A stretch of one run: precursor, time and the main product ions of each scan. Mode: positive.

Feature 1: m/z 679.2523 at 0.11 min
337.103 46
338.108 10
365.135 100
366.138 23
367.143 2
391.082 3
485.072 2

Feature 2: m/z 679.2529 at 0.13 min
337.104 56
338.108 11
365.135 100
366.138 24
367.137 2
391.083 3

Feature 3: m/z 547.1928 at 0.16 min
233.078 14
337.104 100
338.108 23
339.112 2

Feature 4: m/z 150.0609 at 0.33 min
61.013 2
77.040 19
79.056 3
95.049 30
96.053 6
105.034 100
106.038 9
110.034 6
136.014 3
150.060 3

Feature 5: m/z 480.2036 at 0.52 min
120.081 100
121.082 6
131.050 8
149.057 9
163.074 3
166.086 95
167.089 13
191.024 3
219.058 3
337.103 12

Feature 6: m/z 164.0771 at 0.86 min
77.039 22
84.957 5
95.049 31
105.034 100

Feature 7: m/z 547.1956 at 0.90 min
188.070 9
205.097 2
233.078 15
234.082 2
337.105 100
338.107 21
339.111 3
365.133 2

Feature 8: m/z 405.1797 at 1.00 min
105.031 3
143.105 3
146.060 3
149.059 3
163.074 3
173.051 2
179.001 2
181.054 5
188.070 10
199.064 39
200.067 3
217.075 100
218.079 14
227.059 10
235.086 42
236.090 2
240.090 3
245.071 82
246.074 8
263.080 42
264.083 6
341.165 6

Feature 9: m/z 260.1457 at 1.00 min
105.034 8
107.085 6
118.046 17
125.097 17
127.005 10
127.051 10
135.060 6
144.063 23
151.069 7
153.065 5
155.036 5
162.082 11
171.086 100
173.045 9
177.044 7
180.090 48
181.056 5
191.058 10
199.064 26
217.074 60
218.077 6
235.084 11

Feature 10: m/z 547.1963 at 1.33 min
233.079 14
234.080 3
337.105 100
338.107 23
339.111 3

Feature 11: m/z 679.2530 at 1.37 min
337.105 55
338.108 11
365.136 100
366.139 22
367.139 3

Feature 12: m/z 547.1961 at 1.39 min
233.078 14
234.083 3
337.105 100
338.108 18
339.110 3

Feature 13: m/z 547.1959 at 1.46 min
233.079 14
234.080 2
337.105 100
338.109 22
339.108 2

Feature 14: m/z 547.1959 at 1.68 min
233.079 13
234.081 3
337.105 100
338.110 20
339.111 3

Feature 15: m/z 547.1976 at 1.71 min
233.079 14
337.105 100
338.109 20
339.111 4

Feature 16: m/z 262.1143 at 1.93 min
84.045 47
91.055 78
105.073 6
130.049 100
131.085 5
136.074 13
149.012 9
245.090 6

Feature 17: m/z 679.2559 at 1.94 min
337.106 53
338.110 10
365.138 100
366.141 22
367.145 2

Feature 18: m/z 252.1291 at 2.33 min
82.054 7
149.058 7
165.139 9
193.134 17
209.164 14
237.161 100
238.164 9

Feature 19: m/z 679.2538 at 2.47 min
337.107 47
338.109 10
365.137 100
366.141 20
367.143 3

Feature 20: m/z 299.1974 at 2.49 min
98.976 6
105.034 5
131.086 3
153.055 12
154.064 3
158.998 4
169.046 6
177.008 4
179.040 6
185.082 12
186.083 4
194.057 7
197.081 3
219.149 11
221.071 3
237.163 4
251.174 4
263.176 17
281.154 4
281.189 29
282.192 7
299.198 100

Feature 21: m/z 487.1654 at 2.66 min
105.032 2
149.060 2
156.088 2
157.099 2
209.080 36
210.083 4
223.150 3
226.028 3
233.086 2
241.144 2
261.064 2
267.177 8
281.137 2
299.139 3
301.075 100
302.076 14
485.237 3

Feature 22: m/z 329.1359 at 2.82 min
96.046 4
105.034 30
108.045 3
120.044 4
125.035 16
139.051 11
148.041 10
149.060 100
150.063 4
151.051 6
153.065 3
155.046 21
163.051 10
167.045 8
179.046 18
181.051 5
182.051 5
191.046 19
192.048 3
208.031 6
209.056 9
327.194 3

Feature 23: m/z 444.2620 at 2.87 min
85.030 6
144.103 9
149.098 5
151.076 8
167.107 6
171.064 7
177.093 7
201.128 12
205.125 8
219.139 12
221.118 18
222.121 5
229.122 6
233.080 19
237.150 8
247.134 32
248.141 7
265.145 20
266.144 5
347.223 18
442.271 7
444.263 100

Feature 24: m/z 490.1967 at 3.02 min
107.085 5
133.101 10
135.118 5
143.086 5
145.102 14
147.117 11
157.102 22
159.118 21
171.118 8
173.132 5
183.118 9
185.131 6
187.148 5
197.133 8
199.147 21
211.150 6
213.163 6
253.196 100
254.200 22
271.207 50
272.209 13
351.165 12

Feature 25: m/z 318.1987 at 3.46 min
73.030 18
89.061 44
95.050 5
102.069 9
105.034 46
105.070 5
106.037 23
124.082 5
131.086 5
133.086 23
145.101 5
147.044 5
149.060 100
150.064 71
153.103 9
157.105 4
167.034 12
167.070 4
168.076 4
183.101 5
196.098 10
245.036 4

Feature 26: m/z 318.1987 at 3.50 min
93.071 6
97.067 6
99.043 10
105.034 44
105.070 5
106.037 25
107.084 6
119.087 6
121.100 14
133.101 4
135.117 4
145.101 6
149.060 100
149.098 4
150.063 81
151.064 7
163.113 5
167.036 6
193.087 4
245.073 4
245.138 6
263.085 4

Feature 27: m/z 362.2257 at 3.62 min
89.061 9
105.034 21
163.076 35
185.106 8
199.086 8
199.124 20
200.094 20
213.102 14
214.111 9
227.121 21
241.098 14
242.102 7
255.113 48
256.114 10
273.124 100
274.129 19
283.108 32
284.112 8
301.120 53
302.124 9
342.175 11
360.185 7

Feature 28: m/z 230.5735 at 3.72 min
77.040 7
95.050 10
105.035 100
106.039 11
117.001 2
119.003 2
145.018 2
149.060 60
150.064 8
160.992 10
163.028 5
179.003 27
180.008 3
181.040 3
197.013 45
198.016 5
215.024 66
216.028 5

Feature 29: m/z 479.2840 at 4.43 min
105.034 18
106.036 2
109.101 4
126.021 3
133.102 5
145.102 6
147.116 4
149.133 3
157.100 4
159.117 8
163.075 100
164.079 10
171.118 3
211.150 3
239.129 12
253.195 7
255.211 6
283.242 3
351.163 5
380.333 3
381.317 4
479.282 9

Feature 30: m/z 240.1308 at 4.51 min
77.039 4
95.049 5
105.034 100
106.037 10
163.075 26
164.079 4

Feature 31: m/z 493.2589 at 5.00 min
95.085 19
107.084 18
109.100 23
119.083 17
121.100 20
131.085 20
133.100 40
145.100 35
147.116 29
157.100 58
159.115 45
161.130 18
171.115 22
173.132 19
183.112 16
185.130 24
199.147 18
211.147 34
227.178 32
253.191 33
395.292 100
396.293 31

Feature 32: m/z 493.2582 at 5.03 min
119.083 20
121.101 20
131.084 26
133.099 54
143.084 29
145.100 59
147.114 29
157.099 56
159.115 33
161.131 29
173.129 21
183.115 19
185.129 23
211.147 34
213.160 21
227.176 29
239.178 21
253.195 41
351.161 19
395.291 100
396.294 25
491.257 20

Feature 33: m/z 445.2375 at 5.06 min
105.034 3
109.100 2
121.100 3
125.095 2
133.098 2
139.111 2
145.099 2
147.115 2
149.058 11
149.132 2
163.073 2
217.102 3
227.125 3
241.138 2
245.138 3
275.109 34
276.109 5
333.092 2
387.232 7
427.228 3
429.299 2
445.238 100

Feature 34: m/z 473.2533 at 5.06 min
95.085 3
109.100 3
133.099 3
135.115 7
147.116 5
149.131 10
161.131 7
163.147 5
175.145 6
181.119 4
193.121 3
195.136 8
201.162 3
215.178 4
221.151 3
247.167 5
257.226 3
275.197 11
289.214 4
357.276 100
358.279 25
359.285 3

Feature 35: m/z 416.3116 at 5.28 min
107.083 15
109.098 10
119.084 11
121.100 10
131.083 9
133.099 36
135.115 9
145.098 11
147.115 15
149.130 8
159.114 100
160.117 12
161.129 18
171.113 9
173.129 10
177.125 31
187.144 9
189.161 9
199.145 12
201.161 15
213.159 12
215.175 14

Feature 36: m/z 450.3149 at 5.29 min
121.099 9
133.098 12
135.114 14
147.114 13
149.129 14
158.078 21
159.114 11
161.130 18
163.109 10
175.145 19
177.125 12
189.161 10
201.160 35
213.160 11
215.176 24
238.140 9
252.156 8
321.252 32
339.263 58
340.267 16
414.294 100
415.298 29

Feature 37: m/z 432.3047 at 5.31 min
107.084 32
121.099 39
133.098 48
145.098 45
147.114 35
149.129 36
158.078 40
159.114 55
161.129 37
173.129 40
175.145 42
185.129 32
199.147 30
201.161 81
213.160 53
215.175 50
227.176 39
321.251 67
339.263 73
355.260 42
413.299 68
414.295 100

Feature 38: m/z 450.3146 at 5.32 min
107.083 11
121.099 12
133.099 16
135.114 15
145.098 14
147.114 22
149.130 16
158.078 24
159.113 14
161.130 25
175.144 21
177.124 18
189.160 12
201.160 40
213.160 13
215.175 30
252.155 11
321.253 33
339.263 69
340.265 18
414.294 100
415.297 32

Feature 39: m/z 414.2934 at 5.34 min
91.053 5
107.084 10
119.084 7
121.098 9
133.097 9
135.115 6
145.098 8
147.114 13
149.129 6
159.114 20
161.130 8
173.128 6
177.124 7
187.146 5
209.113 9
213.157 5
227.176 6
253.191 5
323.270 5
399.319 5
411.282 100
412.287 57

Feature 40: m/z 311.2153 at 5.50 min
93.068 16
95.084 6
105.031 37
105.067 6
107.084 7
109.098 5
121.101 5
131.082 6
133.098 8
135.077 5
135.115 5
137.093 7
139.084 14
147.041 5
149.056 100
149.092 5
151.109 5
159.111 7
161.091 5
165.086 6
275.194 7
293.253 17

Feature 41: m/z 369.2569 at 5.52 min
67.053 16
79.051 13
81.068 13
93.069 15
95.084 13
107.082 15
109.098 86
119.082 21
121.098 24
123.114 17
125.093 14
135.018 26
135.115 18
137.098 13
149.130 19
151.108 18
155.103 28
173.113 21
177.122 13
229.138 100
269.167 15
277.213 33

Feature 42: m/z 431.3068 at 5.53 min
105.068 13
109.099 13
125.093 11
131.083 11
133.062 100
133.098 14
134.064 12
135.112 15
145.097 18
147.112 11
157.098 14
159.112 19
173.129 11
199.144 12
213.157 13
227.177 10
253.188 11
255.205 13
305.204 10
413.298 50
414.304 11
429.276 10

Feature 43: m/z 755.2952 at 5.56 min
169.097 3
189.110 2
195.113 3
227.125 2
253.153 12
254.154 5
313.172 6
314.179 3
437.186 3
455.195 5
515.218 6
575.237 14
576.239 4
635.260 21
636.263 6
695.275 45
696.280 22
697.282 4
752.455 3
753.392 2
753.468 2
755.297 100

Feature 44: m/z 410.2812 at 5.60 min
81.069 9
85.027 16
91.052 10
93.067 22
95.085 18
105.067 10
107.082 16
109.098 27
119.082 23
121.097 18
123.081 7
123.114 14
125.058 7
133.097 25
144.099 14
147.112 11
149.092 7
159.114 7
163.144 19
189.159 36
207.169 13
410.283 100

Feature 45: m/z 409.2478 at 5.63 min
81.069 6
95.085 9
105.031 7
109.100 10
119.081 15
121.097 8
133.099 12
135.078 5
135.115 5
137.095 5
144.098 10
147.112 8
189.160 11
191.099 5
203.176 6
207.178 7
217.122 5
245.062 7
269.132 6
407.230 10
407.316 7
409.249 100

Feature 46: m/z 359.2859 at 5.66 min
91.054 8
93.070 8
95.083 10
105.031 100
107.084 16
109.098 15
119.083 7
121.026 17
121.097 13
123.114 9
133.098 11
135.114 22
147.041 27
147.113 14
149.055 31
149.127 20
155.106 8
163.072 100
164.075 13
173.124 8
179.067 19
191.065 34

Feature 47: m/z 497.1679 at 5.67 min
89.056 1
107.081 1
109.098 1
121.098 1
125.094 1
133.083 1
147.077 1
147.113 1
149.058 1
150.061 1
157.081 1
159.114 1
233.073 35
234.077 5
261.102 2
277.063 2
305.091 3
381.086 32
382.089 8
383.091 2
495.372 1
497.167 100

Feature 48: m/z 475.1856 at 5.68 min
105.031 14
133.098 3
149.019 7
149.056 100
150.060 10
163.070 13
175.145 2
193.082 5
257.096 4
261.104 2
355.169 3
429.329 8
430.330 2
472.335 2
473.245 3
473.301 7

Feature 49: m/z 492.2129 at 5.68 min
105.031 11
107.084 3
135.077 3
135.114 3
149.020 7
149.056 100
150.060 11
157.096 3
163.071 10
165.087 2
193.050 3
193.080 7
233.073 22
277.060 5
381.086 21
489.274 3
489.316 2
490.329 3

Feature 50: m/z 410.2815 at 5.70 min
85.027 9
91.052 16
93.067 12
95.083 6
105.067 6
107.082 9
109.098 21
119.083 46
121.098 13
123.114 6
133.098 38
137.093 5
144.098 17
147.112 16
161.129 8
163.144 19
189.159 78
190.161 6
207.170 11
252.180 5
255.204 5
410.281 100

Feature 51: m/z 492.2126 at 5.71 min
93.067 8
105.031 39
105.068 6
129.050 16
143.082 6
143.105 6
147.112 7
149.019 25
149.055 82
149.129 8
161.127 6
163.072 100
164.075 10
193.116 7
233.070 13
277.060 25
295.113 10
375.135 14
381.084 17
489.262 9
490.276 10
490.342 12

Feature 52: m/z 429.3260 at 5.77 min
91.052 3
93.067 2
95.084 2
105.068 3
107.083 32
111.041 5
119.082 100
120.085 5
129.050 6
133.061 6
135.077 71
136.081 4
145.097 3
147.064 4
281.132 2

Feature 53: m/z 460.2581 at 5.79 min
91.051 3
107.083 17
111.041 4
119.082 100
120.085 9
129.052 7
133.061 3
135.077 52
136.082 5
147.060 2
281.132 4
282.271 4
415.202 5
457.299 4
458.307 3

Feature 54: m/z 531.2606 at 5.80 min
91.052 2
107.083 2
111.041 2
118.083 7
119.082 100
120.086 10
133.061 16
135.077 5
263.121 9

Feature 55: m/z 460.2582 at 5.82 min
91.053 4
107.083 12
111.040 5
119.082 100
120.084 3
126.019 3
129.051 5
133.064 3
135.077 55
136.081 7
145.098 3
147.062 5
147.114 4
149.129 3
157.097 4
191.101 4
193.117 4
205.119 3
281.130 4
415.205 3
457.306 13
458.307 4

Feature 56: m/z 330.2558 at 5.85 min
81.068 12
91.053 5
93.067 9
95.083 10
105.031 28
107.082 7
109.098 10
119.082 7
121.098 7
133.097 9
135.113 6
147.114 7
149.055 100
150.058 6
155.102 5
161.129 5
173.115 5
193.119 5
229.068 8
231.086 7
247.080 21
277.209 4

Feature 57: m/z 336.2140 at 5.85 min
95.083 44
105.031 35
106.035 21
109.097 16
119.083 23
139.084 20
145.095 16
149.056 34
150.059 28
163.110 15
171.114 16
175.109 14
195.093 35
197.012 14
247.075 32
259.161 22
276.226 21
294.236 80
318.234 21
319.263 64
320.271 14
336.213 100

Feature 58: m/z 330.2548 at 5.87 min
79.053 5
81.070 3
91.052 5
93.067 7
95.083 8
105.030 30
105.067 3
107.083 5
109.097 8
119.082 4
121.098 7
123.114 3
131.082 3
133.097 4
137.091 4
139.108 3
147.113 3
149.055 100
149.127 3
150.058 5
229.070 4
247.077 11

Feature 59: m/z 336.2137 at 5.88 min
81.067 26
89.021 49
95.046 24
105.032 41
105.068 24
131.079 28
133.098 22
147.114 41
148.068 27
149.055 43
149.127 22
150.059 23
151.061 29
193.118 22
197.007 22
229.063 30
247.076 23
259.162 41
294.234 79
319.267 50
336.214 100

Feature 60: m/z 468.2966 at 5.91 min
86.095 6
104.104 24
124.996 8
184.068 100
185.071 8
258.102 3
285.236 6
450.289 3
468.297 17

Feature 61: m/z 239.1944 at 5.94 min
77.037 4
79.052 3
81.068 3
83.047 3
93.068 4
95.047 3
95.082 4
97.026 13
105.031 34
107.083 6
109.099 7
111.041 5
135.077 6
151.108 4
153.087 18
155.104 8
163.071 7
167.102 5
169.118 36
170.121 3
183.133 22
239.195 100

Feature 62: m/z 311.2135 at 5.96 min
81.068 10
83.082 6
91.050 5
93.067 8
95.084 10
105.030 38
105.068 7
107.082 6
109.098 30
119.084 8
123.076 9
131.083 6
133.095 8
135.076 6
137.056 7
137.093 11
147.112 6
149.056 100
151.109 5
153.124 5
155.104 25
173.113 22

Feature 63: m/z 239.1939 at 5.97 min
81.067 5
93.068 3
95.083 6
97.026 13
105.031 45
107.082 6
109.098 4
111.041 5
133.098 3
135.076 3
137.092 6
139.109 4
151.107 6
153.087 22
155.102 9
163.070 8
165.122 3
167.101 7
169.118 32
183.133 18
215.016 4
239.194 100

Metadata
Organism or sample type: Homo sapiens
Mass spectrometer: maXis
Preparation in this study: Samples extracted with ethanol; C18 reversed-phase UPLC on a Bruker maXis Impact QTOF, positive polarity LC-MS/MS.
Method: C18 RP-UPLC maXis Impact positive mode
Material: feces
Clinical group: healthy late preterm infant
